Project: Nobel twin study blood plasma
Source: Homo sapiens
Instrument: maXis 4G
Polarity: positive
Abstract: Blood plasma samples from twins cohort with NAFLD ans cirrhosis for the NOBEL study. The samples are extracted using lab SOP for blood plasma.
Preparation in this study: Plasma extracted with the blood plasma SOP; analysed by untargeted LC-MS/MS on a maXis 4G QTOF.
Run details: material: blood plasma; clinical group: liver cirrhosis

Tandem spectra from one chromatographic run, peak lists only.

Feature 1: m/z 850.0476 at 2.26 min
> 850.0508,18
> 808.9924,18
> 808.0056,100
> 552.0362,7
> 533.2916,7
> 370.9822,5
> 248.9183,7
> 227.9227,6
> 212.9131,7
> 175.9878,6

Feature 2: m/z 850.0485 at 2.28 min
> 850.0598,14
> 809.0004,19
> 807.9977,100
> 675.9765,7
> 320.9199,5
> 246.9215,11
> 228.9039,6
> 227.9199,6
> 182.9670,6
> 146.0614,5

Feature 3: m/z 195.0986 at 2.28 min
> 195.1001,100
> 177.0667,18
> 154.1069,12
> 138.0617,14
> 135.0414,44
> 131.9731,15
> 127.0496,14
> 125.0243,15
> 89.0582,14
> 84.9577,9

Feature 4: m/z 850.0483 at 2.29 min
> 850.0408,31
> 809.0025,12
> 808.0046,100
> 723.0081,5
> 680.2986,4
> 675.9745,17
> 469.0399,6
> 319.9320,5
> 236.9652,7
> 227.9279,7

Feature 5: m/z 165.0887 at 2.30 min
> 165.0905,100
> 148.0893,17
> 144.0015,10
> 125.9889,23
> 88.9482,18
> 84.9576,32

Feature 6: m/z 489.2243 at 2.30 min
> 489.2205,100
> 412.2432,20
> 323.1397,19
> 323.0616,21
> 286.1389,33
> 285.1400,51
> 262.9902,20
> 188.0727,18
> 140.0691,19
> 132.9884,18

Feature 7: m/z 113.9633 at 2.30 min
> 113.9639,100
> 98.0581,13
> 96.0450,15

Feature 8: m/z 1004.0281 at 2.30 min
> 951.6789,9
> 944.9962,15
> 943.9956,100
> 943.8978,9
> 771.3430,7
> 682.2490,11
> 604.3509,9
> 421.9622,7
> 345.9416,7
> 80.9487,7

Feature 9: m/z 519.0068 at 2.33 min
> 507.5047,100
> 507.4644,21
> 444.9308,19
> 395.9889,19
> 395.4855,17
> 382.8739,18
> 364.0695,20
> 318.1263,17
> 203.0538,17
> 150.0914,19

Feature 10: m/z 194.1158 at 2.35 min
> 194.1173,100
> 184.0592,21
> 167.9535,27
> 161.9934,21
> 154.1805,28
> 152.9449,18
> 151.0194,17
> 150.0178,28
> 137.0922,16
> 134.8916,25

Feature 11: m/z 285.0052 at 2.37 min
> 283.2579,26
> 283.1611,15
> 267.9777,100
> 265.9826,25
> 225.9707,53
> 223.9659,23
> 209.0873,13
> 197.9710,13
> 169.0594,15
> 143.0710,17

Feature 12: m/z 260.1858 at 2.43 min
> 260.1878,100
> 255.9894,8
> 237.9820,8
> 201.1092,30
> 183.0991,7
> 176.9864,7
> 174.0003,7
> 168.0367,9
> 85.0278,82
> 80.9472,7

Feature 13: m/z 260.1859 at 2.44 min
> 260.1872,100
> 201.1099,8
> 199.1005,4
> 194.9985,5
> 190.0054,2
> 144.1008,3
> 140.9580,3
> 130.9898,3
> 85.0271,22
> 80.9454,3

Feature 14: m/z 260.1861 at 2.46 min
> 260.1871,100
> 247.0115,2
> 241.1013,3
> 237.0332,1
> 235.9977,2
> 225.1152,2
> 201.1101,9
> 144.1003,3
> 99.0820,2
> 85.0284,41

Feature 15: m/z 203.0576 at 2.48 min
> 203.0591,100
> 197.0142,7
> 187.0428,7
> 186.0475,6
> 185.0481,35
> 176.9811,3
> 157.0506,6
> 151.1064,4
> 145.0650,5
> 130.0452,4

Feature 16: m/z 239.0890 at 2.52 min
> 239.0893,56
> 213.1044,20
> 193.1041,15
> 192.1036,100
> 173.0176,11
> 166.0856,11
> 163.0754,12
> 152.9987,11
> 128.0651,12
> 120.0794,50

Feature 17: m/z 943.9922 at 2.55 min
> 943.9929,100
> 919.1469,9
> 734.5761,8
> 707.9306,8
> 659.0671,9
> 627.0095,10
> 539.9271,8
> 497.7936,9
> 488.9177,12
> 225.9155,9

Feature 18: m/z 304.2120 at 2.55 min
> 304.2144,100
> 263.8595,5
> 252.9856,5
> 183.0656,6
> 161.0579,5
> 146.9948,5
> 145.0499,9
> 103.0405,9
> 102.0894,5
> 85.0274,48

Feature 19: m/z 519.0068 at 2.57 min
> 507.9896,12
> 507.4961,100
> 498.4870,47
> 458.2274,13
> 448.5299,18
> 442.9961,13
> 376.1040,17
> 341.0269,13
> 249.8945,12
> 203.0585,18

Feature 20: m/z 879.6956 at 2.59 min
> 766.4095,34
> 512.8877,28
> 292.0996,48
> 274.0915,73
> 204.0820,28
> 173.1309,100
> 168.0695,30
> 144.0646,33
> 138.0542,30
> 121.0297,28

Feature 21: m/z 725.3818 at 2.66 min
> 638.3194,56
> 542.6642,51
> 515.2568,82
> 394.2320,69
> 385.1912,49
> 323.0483,48
> 302.7533,60
> 296.1493,63
> 159.0899,100
> 105.0431,48

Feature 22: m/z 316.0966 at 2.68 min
> 316.0969,73
> 270.1070,17
> 213.0063,8
> 199.0535,3
> 187.0750,4
> 139.0380,48
> 132.0659,9
> 131.0623,100
> 111.0441,4
> 99.0914,5

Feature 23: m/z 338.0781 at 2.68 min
> 338.0752,100
> 313.0573,12
> 301.0727,13
> 279.0841,14
> 239.0524,17
> 238.0530,93
> 203.0554,16
> 193.1236,14
> 139.0382,18
> 117.0561,12

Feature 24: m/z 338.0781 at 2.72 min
> 338.0793,100
> 333.8369,24
> 321.1236,15
> 264.0360,23
> 240.0504,16
> 238.0486,27
> 215.9688,15
> 142.9494,15
> 123.0557,26
> 86.0961,18

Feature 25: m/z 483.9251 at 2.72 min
> 481.2606,32
> 416.2198,28
> 415.3110,27
> 411.0342,28
> 405.7102,26
> 242.1710,25
> 239.1176,33
> 159.0917,27
> 132.1010,76
> 86.0973,100

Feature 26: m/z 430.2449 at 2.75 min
> 430.2458,100
> 360.7768,9
> 278.1232,10
> 244.9583,10
> 229.9298,10
> 217.1276,13
> 216.1232,89
> 213.9905,9
> 175.0110,9
> 159.0637,14

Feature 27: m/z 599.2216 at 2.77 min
> 599.2225,100
> 570.5350,6
> 533.9166,6
> 528.1895,6
> 424.1988,6
> 423.1825,30
> 283.1455,5
> 240.1251,11
> 238.9547,6
> 222.0917,30

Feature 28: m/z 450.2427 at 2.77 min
> 447.2382,22
> 430.2249,19
> 406.2480,17
> 383.1482,20
> 359.2498,21
> 323.1430,17
> 159.0907,44
> 132.1032,53
> 87.0995,18
> 86.0956,100

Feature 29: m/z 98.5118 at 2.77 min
> 98.5126,69
> 96.0096,100
> 87.0040,99

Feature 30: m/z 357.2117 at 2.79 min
> 357.2137,100
> 305.0808,10
> 250.1550,62
> 224.9872,10
> 217.1209,10
> 216.1233,51
> 202.1071,14
> 143.0954,23
> 123.1140,18
> 115.0393,11

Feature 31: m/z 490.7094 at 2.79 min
> 490.7090,100
> 434.1670,21
> 410.9512,11
> 367.1255,9
> 355.0914,11
> 283.9839,9
> 220.0375,13
> 180.1063,12
> 152.0748,11
> 110.0720,44

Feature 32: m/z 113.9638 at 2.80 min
> 113.9638,100
> 100.9430,9
> 95.0860,6

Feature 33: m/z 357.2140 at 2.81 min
> 357.2153,100
> 298.2010,11
> 250.1568,74
> 227.1412,11
> 216.1245,55
> 202.1083,24
> 159.0628,19
> 145.0488,15
> 143.0967,46
> 123.1181,26

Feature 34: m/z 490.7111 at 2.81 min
> 490.7055,100
> 483.7173,14
> 429.2021,17
> 422.1815,15
> 407.1552,14
> 349.1431,17
> 292.1006,16
> 233.9933,13
> 135.0151,16
> 110.0710,24

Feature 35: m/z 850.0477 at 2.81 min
> 850.0484,38
> 809.0112,16
> 808.0027,100
> 791.0097,6
> 664.8076,7
> 299.0637,7
> 254.9679,6
> 236.9504,7
> 212.9165,6
> 172.9908,6

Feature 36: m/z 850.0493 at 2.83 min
> 850.0454,17
> 832.4150,6
> 828.4347,6
> 809.0148,18
> 807.9982,100
> 643.3420,8
> 334.9320,5
> 319.8437,5
> 248.9155,5
> 227.9233,11

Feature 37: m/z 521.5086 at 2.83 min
> 517.5048,20
> 507.5004,100
> 498.4980,40
> 463.8333,25
> 452.4952,25
> 433.2856,29
> 416.1248,19
> 345.9151,24
> 227.0585,23
> 132.1033,26

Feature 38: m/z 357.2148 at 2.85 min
> 357.2105,39
> 276.1753,15
> 250.1518,100
> 234.1607,13
> 202.1110,31
> 199.0691,12
> 163.0841,16
> 141.9933,12
> 130.0630,13
> 111.0786,13

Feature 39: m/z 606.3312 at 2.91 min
> 606.3274,100
> 598.3310,24
> 570.8873,20
> 484.2376,31
> 442.7877,22
> 407.2567,20
> 389.1412,20
> 386.1284,18
> 170.0625,19
> 86.0946,20

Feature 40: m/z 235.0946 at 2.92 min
> 235.0929,100
> 227.0568,9
> 195.9279,11
> 191.0329,9
> 179.0016,10
> 158.0559,11
> 146.9927,9
> 146.8345,9
> 116.9762,10
> 99.0394,10

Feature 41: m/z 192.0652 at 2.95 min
> 192.0667,86
> 174.0547,78
> 167.9764,17
> 167.0257,16
> 150.0506,18
> 150.0152,34
> 146.0609,100
> 135.0453,17
> 94.0666,27
> 85.0309,14

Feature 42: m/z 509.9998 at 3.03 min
> 467.0162,16
> 435.4928,15
> 415.0592,15
> 334.1448,15
> 333.1284,100
> 282.9594,15
> 246.8564,15
> 199.0208,18
> 163.0169,15
> 131.1049,14

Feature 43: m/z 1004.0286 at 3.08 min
> 945.0088,49
> 943.9976,100
> 921.9895,19
> 782.6407,13
> 781.5211,13
> 688.4375,14
> 586.6566,14
> 543.1406,15
> 514.9979,15
> 445.1725,17

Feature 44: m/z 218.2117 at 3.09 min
> 218.2126,100
> 194.9948,9
> 193.0011,11
> 178.0556,18
> 177.0179,11
> 171.0452,8
> 159.0881,14
> 159.0054,8
> 133.0045,9
> 86.9893,13

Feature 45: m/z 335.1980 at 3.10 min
> 335.1982,54
> 307.1883,4
> 261.8309,6
> 208.0966,12
> 207.0924,100
> 206.0850,6
> 205.0760,4
> 192.0748,6
> 181.0775,5
> 180.0816,9

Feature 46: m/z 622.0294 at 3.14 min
> 622.0305,100
> 540.0060,11
> 477.9908,6
> 476.0056,3
> 455.9888,6
> 289.9401,3
> 245.9395,5
> 227.9248,3
> 204.9685,2
> 186.9653,3

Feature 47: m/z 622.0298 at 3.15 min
> 622.0295,100
> 540.0128,11
> 477.9874,6
> 393.9717,5
> 331.9594,4
> 311.9409,4
> 290.9255,4
> 248.9179,5
> 227.9215,4
> 204.9722,5

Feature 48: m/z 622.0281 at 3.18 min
> 622.0330,100
> 558.0046,4
> 540.0064,13
> 477.9883,3
> 476.9863,3
> 349.9639,3
> 331.9581,3
> 289.9416,3
> 287.9454,4
> 245.9370,3

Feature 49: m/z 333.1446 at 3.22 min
> 333.1477,100
> 331.2109,45
> 291.1274,16
> 273.1241,15
> 221.0369,15
> 215.1151,33
> 191.0797,46
> 161.0697,16
> 123.1232,16
> 122.0575,16

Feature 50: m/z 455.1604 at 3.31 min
> 455.1600,9
> 437.1545,19
> 401.1851,9
> 393.1183,11
> 376.1235,10
> 375.1109,42
> 235.0995,11
> 208.0932,12
> 207.0925,100
> 206.0853,12

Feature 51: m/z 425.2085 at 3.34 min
> 423.2388,13
> 394.1842,16
> 393.1766,100
> 282.8936,15
> 226.0423,13
> 181.1105,14
> 166.0835,15
> 155.0697,13
> 136.0748,20
> 109.0662,16

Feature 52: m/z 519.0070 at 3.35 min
> 507.5037,100
> 499.4860,15
> 499.0132,23
> 498.4903,53
> 439.8799,17
> 413.1407,17
> 371.0898,17
> 343.1116,19
> 339.2181,19
> 285.9135,17

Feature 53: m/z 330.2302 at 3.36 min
> 301.1159,88
> 283.2749,18
> 283.1092,100
> 251.1108,17
> 241.0902,58
> 227.1170,32
> 226.0728,19
> 210.0953,22
> 199.0964,26
> 150.9669,18

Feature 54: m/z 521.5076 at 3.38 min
> 507.4984,100
> 498.9817,20
> 498.4924,80
> 480.4076,20
> 404.9379,20
> 325.0929,19
> 321.2088,18
> 247.9390,20
> 221.1237,18
> 135.0620,20

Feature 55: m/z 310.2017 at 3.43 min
> 310.2031,100
> 291.1203,11
> 251.1264,5
> 241.1036,5
> 240.0562,5
> 207.0216,5
> 154.9915,5
> 109.1028,5
> 85.0288,30
> 81.0782,5

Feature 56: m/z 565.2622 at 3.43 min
> 565.2663,100
> 482.1730,21
> 459.1314,51
> 459.0093,18
> 457.1086,21
> 441.1154,31
> 403.8724,17
> 389.2313,71
> 387.2185,18
> 210.1157,17

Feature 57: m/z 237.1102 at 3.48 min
> 237.1116,100
> 209.0636,9
> 196.9582,11
> 194.0450,10
> 178.1222,9
> 177.0852,12
> 173.0412,10
> 130.9983,9
> 125.0012,9
> 118.0837,9

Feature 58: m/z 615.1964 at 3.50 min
> 615.2010,52
> 597.1868,36
> 383.1195,82
> 365.1197,29
> 261.1032,41
> 210.0906,28
> 207.0925,69
> 192.0810,100
> 179.0887,26
> 178.0768,35

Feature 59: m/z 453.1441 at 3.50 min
> 435.1410,61
> 419.1444,48
> 417.1191,24
> 407.1224,32
> 389.1258,25
> 342.2408,31
> 237.1092,25
> 207.0901,100
> 206.0839,25
> 192.0725,31

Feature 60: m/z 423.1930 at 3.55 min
> 423.1919,100
> 389.1000,12
> 285.9965,16
> 254.9953,13
> 241.0065,16
> 222.0903,20
> 215.1128,13
> 196.0728,14
> 194.0952,26
> 167.0848,12

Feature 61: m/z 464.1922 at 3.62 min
> 464.1934,63
> 290.1735,3
> 289.1618,21
> 288.1601,100
> 204.0732,5
> 203.0707,53
> 175.0758,5
> 161.0608,3
> 137.0588,10
> 84.0807,3

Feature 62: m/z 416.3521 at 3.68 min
> 416.3483,100
> 414.2671,8
> 387.0190,7
> 316.9662,8
> 299.1381,16
> 235.0529,8
> 207.0307,9
> 203.0515,8
> 161.1340,9
> 82.0624,9

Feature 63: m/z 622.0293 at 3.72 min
> 622.0281,100
> 558.0143,6
> 540.0092,10
> 475.9932,4
> 289.9402,4
> 287.9456,4
> 269.9327,5
> 267.9399,4
> 243.9404,3
> 227.9223,5

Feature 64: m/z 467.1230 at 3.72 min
> 416.4538,20
> 377.1734,18
> 292.1883,89
> 235.1006,27
> 230.0967,22
> 225.1029,21
> 207.0911,100
> 206.0795,24
> 189.0282,17
> 185.1014,24

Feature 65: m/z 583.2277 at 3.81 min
> 583.2327,97
> 537.7244,18
> 408.2058,12
> 407.1980,100
> 283.1453,31
> 269.1609,16
> 267.1183,16
> 247.0891,14
> 222.0908,38
> 194.0963,20

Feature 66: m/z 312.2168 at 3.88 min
> 312.2197,100
> 289.0873,12
> 275.1984,9
> 274.0971,11
> 253.1330,16
> 230.9669,11
> 181.0479,11
> 168.9831,12
> 123.0392,11
> 85.0274,31

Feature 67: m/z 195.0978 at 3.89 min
> 195.0988,100
> 191.0135,9
> 179.1128,15
> 176.9901,17
> 172.9666,7
> 165.0737,14
> 137.0977,20
> 135.0430,77
> 131.0024,16
> 123.0688,20

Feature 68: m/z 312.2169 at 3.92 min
> 312.2193,100
> 295.2093,12
> 270.0385,11
> 253.0979,11
> 198.1101,11
> 158.9485,11
> 144.1075,11
> 99.0778,11
> 86.0312,12
> 85.0283,74

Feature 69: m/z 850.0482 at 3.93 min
> 850.0522,12
> 809.0046,26
> 808.0010,100
> 675.9824,12
> 269.9396,7
> 248.9145,9
> 247.9349,9
> 245.9335,10
> 236.9610,12
> 155.9837,7

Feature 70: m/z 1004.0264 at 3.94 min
> 970.4681,13
> 943.9894,100
> 943.8993,19
> 798.6112,11
> 768.6478,10
> 675.7906,13
> 637.9583,11
> 434.9705,12
> 252.1036,12
> 135.0037,9

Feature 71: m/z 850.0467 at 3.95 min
> 850.0515,35
> 808.9943,13
> 807.9946,100
> 675.9712,6
> 617.6562,6
> 299.9250,7
> 245.9387,5
> 241.9547,5
> 227.9289,5
> 175.9875,5

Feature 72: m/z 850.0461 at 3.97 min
> 850.0552,16
> 809.0033,17
> 808.0054,100
> 807.9051,5
> 675.9750,4
> 451.9640,4
> 339.9372,4
> 309.2169,4
> 236.9609,3
> 99.9953,4

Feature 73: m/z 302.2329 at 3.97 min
> 302.2345,100
> 279.8813,9
> 225.1100,8
> 184.0366,7
> 177.0245,7
> 162.1371,8
> 150.0612,6
> 113.0574,6
> 85.0284,44
> 82.9433,7

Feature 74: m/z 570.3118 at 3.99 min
> 570.3167,100
> 567.2940,17
> 510.2900,32
> 412.3230,28
> 394.3135,31
> 255.2063,21
> 252.1269,28
> 183.0682,15
> 161.1329,29
> 140.1046,15

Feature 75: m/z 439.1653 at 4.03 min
> 439.1634,28
> 422.1512,13
> 421.1545,24
> 251.0913,20
> 224.0900,22
> 223.0847,100
> 222.0782,9
> 194.0674,15
> 178.0667,8
> 171.0710,19

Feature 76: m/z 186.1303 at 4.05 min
> 186.1306,19
> 181.1298,14
> 167.1059,12
> 163.1172,100
> 163.0943,12
> 145.1042,20
> 128.0576,16
> 127.0915,13
> 117.9811,13
> 84.9598,20

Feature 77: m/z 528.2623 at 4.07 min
> 528.2679,18
> 453.2336,7
> 431.2948,5
> 414.3047,8
> 339.2628,5
> 337.2470,7
> 335.1851,24
> 309.2550,9
> 198.0858,10
> 197.0814,100

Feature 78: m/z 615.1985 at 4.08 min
> 615.1942,34
> 597.1891,29
> 421.1574,82
> 383.1239,46
> 235.0993,66
> 207.0902,100
> 206.0842,30
> 205.0736,33
> 192.0786,83
> 190.0641,45

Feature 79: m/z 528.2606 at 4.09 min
> 493.2328,24
> 453.2340,19
> 414.3029,60
> 366.9559,19
> 355.2652,40
> 335.1792,27
> 212.1490,18
> 197.0818,100
> 159.0813,23
> 154.0642,18

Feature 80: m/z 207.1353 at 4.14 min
> 207.1376,100
> 205.0763,18
> 190.1026,10
> 176.0417,10
> 175.1004,11
> 172.9993,13
> 167.0514,12
> 147.1199,10
> 130.0661,18
> 76.0438,10

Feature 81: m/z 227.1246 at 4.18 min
> 227.1257,100
> 210.1605,11
> 204.9715,14
> 203.0621,11
> 200.0990,14
> 200.0709,10
> 185.0987,11
> 127.0590,13
> 93.0705,10
> 93.0262,14

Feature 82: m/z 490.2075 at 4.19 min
> 490.2116,55
> 315.1796,41
> 314.1764,100
> 230.0900,23
> 229.0889,64
> 201.0908,16
> 169.0663,35
> 152.1098,13
> 141.0695,17
> 112.0739,32

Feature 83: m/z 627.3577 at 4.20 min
> 624.0201,8
> 450.3235,10
> 432.3081,24
> 415.3054,33
> 414.2995,100
> 339.2679,23
> 201.1669,10
> 175.1500,8
> 145.1002,8
> 76.0400,8

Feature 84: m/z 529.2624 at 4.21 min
> 529.2606,100
> 498.4894,35
> 484.1650,16
> 399.1371,16
> 384.2366,16
> 353.2343,48
> 274.1087,15
> 269.1202,14
> 222.8268,16
> 137.0830,14

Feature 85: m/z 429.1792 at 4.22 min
> 429.1809,100
> 427.2100,10
> 414.2971,9
> 410.1915,8
> 293.1171,11
> 278.1324,8
> 161.1300,9
> 148.1268,8
> 129.0734,10
> 121.1054,8

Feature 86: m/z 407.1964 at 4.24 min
> 407.1986,100
> 405.2666,11
> 337.2383,17
> 333.1963,9
> 326.2551,10
> 325.2244,13
> 283.1518,9
> 222.0932,25
> 197.1324,9
> 180.1016,11

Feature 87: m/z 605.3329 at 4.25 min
> 546.2586,10
> 527.9127,10
> 488.2514,8
> 414.2998,9
> 408.2621,8
> 358.1856,25
> 357.1808,100
> 237.1027,9
> 180.1013,10
> 159.1222,8

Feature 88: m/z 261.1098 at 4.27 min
> 261.1110,100
> 245.1080,9
> 217.1221,9
> 197.0160,9
> 193.9931,8
> 180.1055,9
> 147.1171,11
> 137.1211,8
> 135.0569,12
> 95.0472,10

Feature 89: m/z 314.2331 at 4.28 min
> 314.2340,100
> 312.2225,46
> 297.1224,16
> 285.8405,14
> 278.0123,15
> 255.1647,24
> 233.9871,14
> 191.0165,15
> 99.0440,15
> 85.0274,67

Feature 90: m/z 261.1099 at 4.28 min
> 261.1120,100
> 241.1806,10
> 241.0519,11
> 225.1507,15
> 224.9879,20
> 221.0668,11
> 219.0255,11
> 202.0357,16
> 187.0636,11
> 148.9924,9

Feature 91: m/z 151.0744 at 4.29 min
> 151.0754,100
> 149.0159,12
> 128.0211,16
> 123.0815,9
> 120.0428,9
> 105.0706,16
> 105.0338,11
> 98.0130,9
> 89.0601,19
> 83.0072,9

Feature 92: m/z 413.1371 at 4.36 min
> 411.2118,15
> 393.2094,8
> 383.0335,8
> 240.9688,8
> 238.1474,8
> 197.9052,8
> 178.9413,8
> 160.9460,9
> 142.9383,100
> 125.0379,7

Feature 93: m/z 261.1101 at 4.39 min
> 261.1098,100
> 257.0149,7
> 219.1232,7
> 216.1115,8
> 213.0369,6
> 199.1703,6
> 183.1456,6
> 161.1351,9
> 141.9311,7
> 114.0898,7

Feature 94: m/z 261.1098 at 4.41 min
> 261.1093,100
> 203.1026,13
> 203.0746,7
> 195.1030,7
> 186.0672,11
> 185.0419,11
> 158.9680,9
> 145.0671,8
> 132.9355,9
> 112.9923,11

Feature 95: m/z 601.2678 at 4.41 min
> 601.2698,100
> 599.2016,29
> 583.2517,22
> 553.1860,37
> 380.1511,18
> 299.1324,19
> 235.0964,26
> 207.0896,29
> 192.0827,43
> 171.0693,18

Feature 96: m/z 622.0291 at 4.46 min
> 622.0300,100
> 558.0167,5
> 540.0025,7
> 448.3045,21
> 355.2623,4
> 309.2555,6
> 267.9415,6
> 247.9323,5
> 245.9381,4
> 227.9280,6

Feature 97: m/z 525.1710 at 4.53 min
> 498.4890,5
> 303.0802,6
> 301.0924,5
> 288.1452,5
> 286.0737,15
> 285.0724,100
> 282.1541,7
> 242.0818,6
> 241.0812,33
> 171.1206,6

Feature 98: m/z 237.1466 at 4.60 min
> 237.1431,100
> 224.0122,19
> 219.1637,11
> 212.8684,6
> 184.9898,10
> 177.0927,12
> 172.9730,7
> 172.9409,12
> 136.9368,20
> 134.9855,9

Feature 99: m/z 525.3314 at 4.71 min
> 525.3326,44
> 339.1218,8
> 313.2142,10
> 271.2073,9
> 227.1774,8
> 217.1601,8
> 184.0747,100
> 161.1241,8
> 143.0153,12
> 124.9998,12

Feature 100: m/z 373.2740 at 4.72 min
> 373.2757,77
> 355.2650,100
> 337.2572,21
> 248.1769,19
> 247.1705,25
> 245.1847,20
> 229.1575,21
> 161.1312,18
> 161.0386,20
> 159.1167,25

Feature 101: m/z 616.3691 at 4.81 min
> 616.3712,100
> 568.2228,40
> 477.9810,36
> 440.3431,32
> 289.9419,38
> 250.9054,30
> 248.9116,27
> 243.9406,27
> 227.9262,32
> 85.0274,25

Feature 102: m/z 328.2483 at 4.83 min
> 328.2501,100
> 269.1706,10
> 237.0033,4
> 200.0779,4
> 189.1650,4
> 144.1010,8
> 123.1156,4
> 113.0975,3
> 112.0851,5
> 85.0273,20

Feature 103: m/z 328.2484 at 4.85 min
> 328.2496,100
> 324.1659,4
> 297.2549,4
> 271.0426,4
> 269.1717,11
> 267.1671,3
> 233.9806,4
> 185.0976,4
> 149.1290,5
> 85.0281,25

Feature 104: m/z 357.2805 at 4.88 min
> 357.2800,100
> 355.2104,17
> 321.1838,17
> 297.2150,22
> 276.2049,28
> 221.0896,19
> 189.1640,23
> 159.1180,22
> 135.1166,21
> 83.0864,18

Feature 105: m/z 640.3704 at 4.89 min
> 640.3770,100
> 627.3553,17
> 589.2949,12
> 507.3191,11
> 465.3640,15
> 464.3425,22
> 397.3248,12
> 252.1349,11
> 207.0952,11
> 180.1042,11

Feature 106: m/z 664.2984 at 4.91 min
> 664.3019,78
> 506.2765,54
> 489.2782,19
> 488.2669,100
> 470.2500,22
> 452.2446,18
> 408.2473,22
> 269.0915,26
> 174.1359,16
> 115.1268,18

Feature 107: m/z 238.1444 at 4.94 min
> 238.1465,100
> 211.8633,8
> 179.1100,6
> 178.1210,54
> 176.9765,9
> 167.0800,10
> 148.0772,12
> 136.1125,12
> 135.0819,10
> 125.0608,7

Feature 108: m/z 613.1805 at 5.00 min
> 613.1772,21
> 439.1596,28
> 438.1576,53
> 437.1520,77
> 383.3022,46
> 383.1212,45
> 235.0985,65
> 207.0909,100
> 192.0707,21
> 190.0636,32

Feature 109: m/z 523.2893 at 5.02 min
> 523.2900,100
> 521.2782,22
> 509.1418,9
> 498.4932,22
> 485.0865,10
> 348.2505,16
> 347.2589,50
> 340.9748,9
> 339.7472,10
> 243.0236,11

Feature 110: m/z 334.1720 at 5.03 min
> 317.1745,28
> 256.1634,19
> 255.1593,100
> 246.1554,27
> 237.1483,67
> 228.1412,24
> 195.1327,19
> 123.1148,21
> 121.1016,25
> 96.0888,22

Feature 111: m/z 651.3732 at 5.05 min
> 651.3815,100
> 599.2657,9
> 562.3467,10
> 517.3235,10
> 476.3422,24
> 475.3380,81
> 441.1598,9
> 341.1125,8
> 299.1198,8
> 162.0804,14

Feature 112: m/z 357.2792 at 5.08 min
> 357.2756,100
> 345.0931,15
> 276.1994,14
> 261.1815,18
> 237.1575,13
> 235.1661,16
> 170.0644,20
> 134.1049,15
> 123.1182,13
> 84.9602,14

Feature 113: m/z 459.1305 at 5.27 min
> 459.1359,100
> 417.1388,12
> 415.1421,19
> 406.0903,12
> 388.1458,12
> 387.1407,25
> 358.1245,14
> 215.1073,17
> 207.0946,25
> 190.0645,12

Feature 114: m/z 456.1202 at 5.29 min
> 441.9826,56
> 399.2654,65
> 384.1379,48
> 360.1060,48
> 358.1187,57
> 335.1845,59
> 268.9112,49
> 208.0961,82
> 207.0968,100
> 133.1006,78

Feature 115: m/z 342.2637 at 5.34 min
> 342.2657,100
> 295.1255,2
> 283.1925,5
> 263.1483,2
> 240.2338,7
> 227.1494,2
> 144.1052,4
> 99.0819,3
> 97.1001,2
> 85.0281,36

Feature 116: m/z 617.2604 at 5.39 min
> 617.2646,74
> 601.2661,14
> 600.2584,60
> 599.2496,100
> 582.2443,28
> 581.2357,51
> 313.1169,37
> 299.1366,15
> 297.1216,69
> 269.1280,16

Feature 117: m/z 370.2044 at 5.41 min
> 370.2066,100
> 355.2695,18
> 324.2025,14
> 311.1884,9
> 310.1893,17
> 196.1214,7
> 189.1603,9
> 163.1518,9
> 132.0119,26
> 121.0999,9

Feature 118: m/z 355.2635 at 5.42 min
> 355.2657,100
> 314.9902,16
> 246.0752,15
> 239.1776,15
> 181.0920,16
> 175.1484,14
> 163.1510,16
> 161.1329,28
> 141.0684,14
> 106.0739,14
